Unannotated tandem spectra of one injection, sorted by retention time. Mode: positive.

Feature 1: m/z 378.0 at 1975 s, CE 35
Dominant: m/z 310.0

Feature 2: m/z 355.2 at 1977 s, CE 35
Dominant: m/z 203.1
Major: m/z 193.2
Minor: m/z 185.1
Trace: m/z 235.2	265.1

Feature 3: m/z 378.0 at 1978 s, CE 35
Dominant: m/z 310.0

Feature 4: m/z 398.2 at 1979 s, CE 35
Dominant: m/z 380.2
Major: m/z 332.2	362.1
Minor: m/z 278.2	302.2	344.1
Trace: m/z 260.2	277.2	331.2

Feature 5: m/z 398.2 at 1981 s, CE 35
Dominant: m/z 380.2
Major: m/z 332.2	362.1
Minor: m/z 278.2	302.2	344.2
Trace: m/z 260.1	277.2	331.3

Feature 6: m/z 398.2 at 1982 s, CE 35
Dominant: m/z 380.2
Major: m/z 332.2	362.1
Minor: m/z 278.2	302.2	344.2
Trace: m/z 260.2	277.2	331.4

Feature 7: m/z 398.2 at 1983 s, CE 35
Dominant: m/z 380.1
Major: m/z 332.2	362.2
Minor: m/z 278.2	302.2	344.2
Trace: m/z 260.2	277.3	331.3

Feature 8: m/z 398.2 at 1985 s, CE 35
Dominant: m/z 380.2
Major: m/z 332.2	362.1
Minor: m/z 278.1	302.1	344.1
Trace: m/z 260.2	277.2	331.4

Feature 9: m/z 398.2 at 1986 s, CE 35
Dominant: m/z 380.2
Major: m/z 332.2	362.2
Minor: m/z 278.1	302.2	344.1
Trace: m/z 260.2	277.2	331.3

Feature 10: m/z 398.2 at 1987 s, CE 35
Dominant: m/z 380.2
Major: m/z 332.3	362.2
Minor: m/z 278.1	302.2	344.1
Trace: m/z 260.1	277.1	331.3

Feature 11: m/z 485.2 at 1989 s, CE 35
Dominant: m/z 333.1	353.2	439.1	467.2
Major: m/z 323.2
Minor: m/z 207.2	287.2	317.2	351.1	354.2	369.1	379.1	423.4	441.3
Trace: m/z 301.2	305.3	425.2	456.7

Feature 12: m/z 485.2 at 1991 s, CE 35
Dominant: m/z 353.2	467.2
Major: m/z 333.1	439.2
Minor: m/z 287.1	317.2	323.3	351.3	354.2	369.3	423.2
Trace: m/z 207.1	301.3	305.3	395.2	421.2	425.3	441.3

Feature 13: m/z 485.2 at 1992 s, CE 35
Dominant: m/z 353.2	467.2
Major: m/z 323.2	333.2	439.2
Minor: m/z 207.1	261.2	351.2	354.3	369.2	423.2	441.3
Trace: m/z 287.1	301.1	305.2	317.1	395.2	425.1

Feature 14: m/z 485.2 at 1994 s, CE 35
Dominant: m/z 353.2	467.2
Major: m/z 323.2	333.2	439.2
Minor: m/z 261.3	351.2	354.3	369.2	423.2	425.1
Trace: m/z 207.1	287.2	305.2	317.2	319.1	395.2	421.2

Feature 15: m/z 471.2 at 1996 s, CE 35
Dominant: m/z 351.2	385.3
Major: m/z 287.2	453.3
Minor: m/z 143.1	305.3	319.2	352.3	386.3	413.3	425.2	454.4
Trace: m/z 185.3	227.1	259.1	288.2	303.1

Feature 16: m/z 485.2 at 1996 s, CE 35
Dominant: m/z 323.2	353.2	467.2
Major: m/z 439.3
Minor: m/z 203.2	261.3	305.3	317.1	325.1	333.1	351.3	354.2	365.3	423.2	441.2
Trace: m/z 319.0	421.2	425.3

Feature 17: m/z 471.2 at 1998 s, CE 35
Dominant: m/z 351.2	385.2
Major: m/z 143.2	287.3	319.2	453.3
Minor: m/z 185.3	305.2	352.1	369.2	386.2	413.1	425.1	454.4
Trace: m/z 303.2	309.2	353.2	456.0

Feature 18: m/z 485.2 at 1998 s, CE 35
Dominant: m/z 323.2
Major: m/z 353.2	467.2
Minor: m/z 261.2	305.2	333.1	351.2	365.2	423.3	425.2	439.2	441.2
Trace: m/z 203.2	319.0	354.2	369.3	371.2	449.2

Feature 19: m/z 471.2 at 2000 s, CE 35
Dominant: m/z 351.1	385.2
Major: m/z 143.0	287.2	453.3
Minor: m/z 288.2	303.2	305.2	309.1	319.1	386.2	413.0
Trace: m/z 185.2	229.0	316.9	329.3	341.4	454.3

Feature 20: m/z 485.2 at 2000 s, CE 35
Dominant: m/z 323.2	353.2
Major: m/z 467.2
Minor: m/z 261.3	305.2	333.0	351.2	354.2	369.1	423.2	439.2	476.1
Trace: m/z 319.2	365.2	404.2	425.1	427.2	441.3

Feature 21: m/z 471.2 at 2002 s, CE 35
Dominant: m/z 351.1	385.2
Major: m/z 287.1	453.2
Minor: m/z 143.1	185.2	303.3	305.2	309.1	319.2	386.3	413.4	425.1
Trace: m/z 291.3	411.4	412.8	414.6	462.2

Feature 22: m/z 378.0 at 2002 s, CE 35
Dominant: m/z 310.0

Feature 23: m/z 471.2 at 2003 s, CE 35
Dominant: m/z 351.2	385.2
Major: m/z 185.1	287.2	453.2
Minor: m/z 143.2	305.3	309.2	319.1	352.0	386.3	413.3	425.1
Trace: m/z 144.2	215.1	337.2	412.6	454.2

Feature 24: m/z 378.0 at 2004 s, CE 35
Dominant: m/z 310.0

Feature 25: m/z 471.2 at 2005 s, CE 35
Dominant: m/z 351.2	385.2	453.2
Major: m/z 143.1	185.1	287.2	309.0	319.1
Minor: m/z 303.2	305.3	310.1	352.2	386.3	389.7	412.5	413.4	425.1	443.1

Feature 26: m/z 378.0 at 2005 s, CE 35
Dominant: m/z 310.0

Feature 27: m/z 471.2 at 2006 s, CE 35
Dominant: m/z 185.1	309.1	351.3	385.3
Major: m/z 143.1	287.2	305.1	319.2	453.3
Minor: m/z 303.1	338.3	352.3	386.3	413.3	425.3	443.0	454.3	462.0

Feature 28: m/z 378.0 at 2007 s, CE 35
Dominant: m/z 310.0

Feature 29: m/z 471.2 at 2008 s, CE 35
Dominant: m/z 185.2	309.2	385.2
Major: m/z 287.2	351.2	453.2
Minor: m/z 143.2	303.2	305.3	319.2	352.3	353.2	386.3	413.2	443.2	461.7
Trace: m/z 425.3	451.1

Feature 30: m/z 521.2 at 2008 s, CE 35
Dominant: m/z 351.1
Major: m/z 503.2
Trace: m/z 333.2	485.3

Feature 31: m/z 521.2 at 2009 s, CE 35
Dominant: m/z 351.2
Major: m/z 503.2
Trace: m/z 485.3

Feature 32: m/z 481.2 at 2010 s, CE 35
Dominant: m/z 317.1	349.2
Major: m/z 440.1
Minor: m/z 215.1	229.1	230.2	259.2	275.2	291.1	311.1	319.2	422.2	435.2	443.4	445.2	463.1	466.2
Trace: m/z 369.3

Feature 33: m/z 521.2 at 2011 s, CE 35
Dominant: m/z 351.2
Major: m/z 503.2
Trace: m/z 369.2	485.2

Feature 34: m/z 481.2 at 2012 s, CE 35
Dominant: m/z 317.1
Major: m/z 349.1	440.2
Minor: m/z 215.0	229.1	230.2	259.1	275.1	291.2	422.1	423.3	435.1	443.3	445.2	463.2	466.2
Trace: m/z 245.1	307.1

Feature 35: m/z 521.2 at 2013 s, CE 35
Dominant: m/z 351.2
Major: m/z 503.2
Trace: m/z 485.2

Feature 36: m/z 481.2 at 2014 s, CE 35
Dominant: m/z 317.1
Major: m/z 349.2	440.1
Minor: m/z 215.1	230.1	259.1	275.1	291.1	422.1	463.0	466.2
Trace: m/z 229.1	245.2	307.1	309.2	423.2	435.1	445.2

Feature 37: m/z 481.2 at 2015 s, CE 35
Dominant: m/z 317.1
Major: m/z 349.1	440.1
Minor: m/z 215.1	230.1	259.1	275.1	291.1	422.1	423.2	463.1	466.1
Trace: m/z 229.1	245.2	277.1	307.1	309.2	445.3

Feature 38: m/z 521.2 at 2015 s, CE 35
Dominant: m/z 351.1
Major: m/z 503.2
Trace: m/z 333.1	369.2	485.2

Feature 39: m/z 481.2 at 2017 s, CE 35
Dominant: m/z 317.1
Major: m/z 349.1	440.1
Minor: m/z 215.1	230.1	259.2	275.2	291.1	463.2	466.2
Trace: m/z 212.1	229.1	245.2	277.2	307.1	309.3	422.1	423.2

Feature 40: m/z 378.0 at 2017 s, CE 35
Dominant: m/z 310.0

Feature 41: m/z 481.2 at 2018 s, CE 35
Dominant: m/z 317.1
Major: m/z 349.1	440.2
Minor: m/z 215.2	230.2	259.1	275.1	291.2	463.1	466.1
Trace: m/z 212.1	229.1	245.2	307.1	309.2	422.3	423.2	445.3

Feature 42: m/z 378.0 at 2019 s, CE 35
Dominant: m/z 310.0

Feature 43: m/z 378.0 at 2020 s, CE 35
Dominant: m/z 310.0

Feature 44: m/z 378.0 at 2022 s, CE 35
Dominant: m/z 309.9

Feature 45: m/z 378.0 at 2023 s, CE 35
Dominant: m/z 310.0

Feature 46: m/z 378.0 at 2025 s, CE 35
Dominant: m/z 310.0

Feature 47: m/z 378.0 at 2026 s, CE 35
Dominant: m/z 310.0

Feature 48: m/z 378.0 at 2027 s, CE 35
Dominant: m/z 310.0

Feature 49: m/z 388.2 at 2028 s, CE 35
Dominant: m/z 231.0	335.0
Major: m/z 213.2
Minor: m/z 127.0	189.0	248.2	249.0	266.0	317.1	352.8
Trace: m/z 145.1	201.1

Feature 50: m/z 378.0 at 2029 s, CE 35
Dominant: m/z 310.0

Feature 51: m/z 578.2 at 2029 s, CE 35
Dominant: m/z 559.5	560.4
Major: m/z 410.2	415.2	416.3	516.3	542.2	568.9
Minor: m/z 391.3	409.3	422.4	426.4	489.5	515.3	519.6	548.7	549.7	558.2

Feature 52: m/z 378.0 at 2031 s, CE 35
Dominant: m/z 310.0

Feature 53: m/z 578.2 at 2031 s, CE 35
Dominant: m/z 559.4	560.2
Major: m/z 365.4	391.3	397.4	415.3	416.5	515.4	534.2
Minor: m/z 324.0	409.3	410.2	426.0	473.5	492.3	518.5	532.3	545.5

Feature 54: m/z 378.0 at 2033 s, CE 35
Dominant: m/z 310.0

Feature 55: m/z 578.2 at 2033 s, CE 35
Dominant: m/z 397.4	415.4	549.1	559.4	560.4
Major: m/z 324.3	348.1	366.3	369.2	373.0	411.4	497.1	515.4	516.3	517.3	518.0	533.4	534.4

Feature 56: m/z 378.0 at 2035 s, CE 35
Dominant: m/z 310.0

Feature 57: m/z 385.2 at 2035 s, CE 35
Dominant: m/z 223.1
Trace: m/z 155.1

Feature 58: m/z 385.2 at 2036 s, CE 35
Dominant: m/z 223.2

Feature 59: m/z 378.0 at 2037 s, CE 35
Dominant: m/z 310.0

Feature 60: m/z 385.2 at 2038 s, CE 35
Dominant: m/z 223.2

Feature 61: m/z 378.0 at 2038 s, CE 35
Dominant: m/z 310.0

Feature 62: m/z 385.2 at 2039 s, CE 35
Dominant: m/z 223.1

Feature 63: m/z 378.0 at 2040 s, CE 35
Dominant: m/z 310.0

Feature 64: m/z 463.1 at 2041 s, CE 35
Dominant: m/z 287.1

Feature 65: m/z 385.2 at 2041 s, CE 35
Dominant: m/z 223.1

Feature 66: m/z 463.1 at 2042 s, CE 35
Dominant: m/z 287.1

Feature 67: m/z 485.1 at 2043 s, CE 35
Dominant: m/z 309.1
Trace: m/z 199.0

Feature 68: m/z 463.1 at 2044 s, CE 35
Dominant: m/z 287.1

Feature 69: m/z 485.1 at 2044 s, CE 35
Dominant: m/z 309.0
Trace: m/z 199.0

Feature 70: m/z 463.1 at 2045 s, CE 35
Dominant: m/z 287.1

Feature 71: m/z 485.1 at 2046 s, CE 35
Dominant: m/z 309.0
Trace: m/z 199.1

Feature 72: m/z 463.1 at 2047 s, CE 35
Dominant: m/z 287.1

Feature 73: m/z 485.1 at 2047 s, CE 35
Dominant: m/z 309.0
Trace: m/z 199.0

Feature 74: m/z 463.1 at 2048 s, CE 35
Dominant: m/z 287.1

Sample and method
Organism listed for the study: Eucalyptus camaldulensis
Acquired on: LTQ-FT (Thermo Fisher Scientific)
Run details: tissue: leaf; organism: Eucalyptus camaldulensis; isolate: KDRI2022_SE32_EC0001
Title: Eucalyptus camaldulensis leaf metabolite analysis
